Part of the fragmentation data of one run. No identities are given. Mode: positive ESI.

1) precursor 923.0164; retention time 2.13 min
mz	relative abundance
923.0155	1000
789.9952	514
677.9805	232

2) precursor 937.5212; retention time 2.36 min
mz	relative abundance
268.1648	1000
595.3218	853
779.4440	841
862.4792	703
670.3566	699
328.1664	597
666.3589	537
937.5112	495
415.2350	462
394.1766	445
465.2105	443
780.4510	383
399.2054	380
302.1516	360
863.4856	351
596.3224	311
667.3658	265
448.2548	254
512.2844	248
366.1826	215
671.3642	205
578.2963	191

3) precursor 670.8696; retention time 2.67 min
mz	relative abundance
670.8654	1000
667.8584	449
668.3566	368
668.8616	280
368.1597	94
646.3350	85
652.8392	69
669.3620	62
659.8536	49

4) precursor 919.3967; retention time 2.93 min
mz	relative abundance
357.0555	1000
757.3350	812
519.1057	285
758.3426	245
789.9903	216
265.0055	174
919.3856	145
358.0572	135
359.0620	130
759.3432	99
603.3317	98
520.1164	88

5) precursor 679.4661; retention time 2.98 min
mz	relative abundance
679.4590	1000
437.1938	135
438.2067	76
677.4344	50

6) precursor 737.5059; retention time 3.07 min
mz	relative abundance
737.5023	1000
303.1322	45

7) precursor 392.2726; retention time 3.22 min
mz	relative abundance
392.2711	1000
238.0922	113
252.1126	67
253.1223	57
239.0989	41
334.1894	37
303.1682	36
377.2397	34

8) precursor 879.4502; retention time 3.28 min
mz	relative abundance
879.4426	1000
635.2384	273
861.4316	247
862.4362	101
774.4006	78
548.2106	73
636.2429	54
792.4089	52
637.2522	46
863.4501	40
530.1935	39
681.2791	38
550.2248	38
756.3885	34
775.4128	34
561.3232	29
793.4181	26
488.2738	25
617.2297	25
311.1339	23
760.3846	22
436.1481	22

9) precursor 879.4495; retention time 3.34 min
mz	relative abundance
879.4408	1000
635.2393	279
861.4312	222
862.4321	106
774.4034	92
636.2444	77
548.2062	67
530.1965	45
792.4104	39
756.3884	36
637.2532	36
550.2250	32
662.3375	29
863.4357	29
775.4042	28
506.2841	26
488.2755	25
549.2116	24
793.4158	20
603.2165	19
681.2854	19
532.2183	17

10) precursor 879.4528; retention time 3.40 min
mz	relative abundance
879.4461	1000
635.2415	221
861.4334	208
862.4367	78
774.4020	67
636.2429	63
548.2068	60
792.4114	45
530.1977	37
637.2517	31
775.4049	29
662.3372	24
863.4377	23
681.2875	22
550.2215	22
506.2856	21
488.2729	20
756.3904	19
793.4158	19
603.2153	17
460.2787	14
418.1343	14

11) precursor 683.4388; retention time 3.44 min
mz	relative abundance
683.4354	1000
597.3211	28

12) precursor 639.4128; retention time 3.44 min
mz	relative abundance
639.4066	1000

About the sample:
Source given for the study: Marine Actinomycetes
Acquired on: micrOTOF-Q II
Preparation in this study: Small-scale cultures in ISP2 medium extracted with butanol; analysed by LC-MS on a micrOTOF-Q II.
Run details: medium: ISP2; extract: butanol; strain: CNX117; material: culture extract
Project: 1000Actinomycetes-Butanol
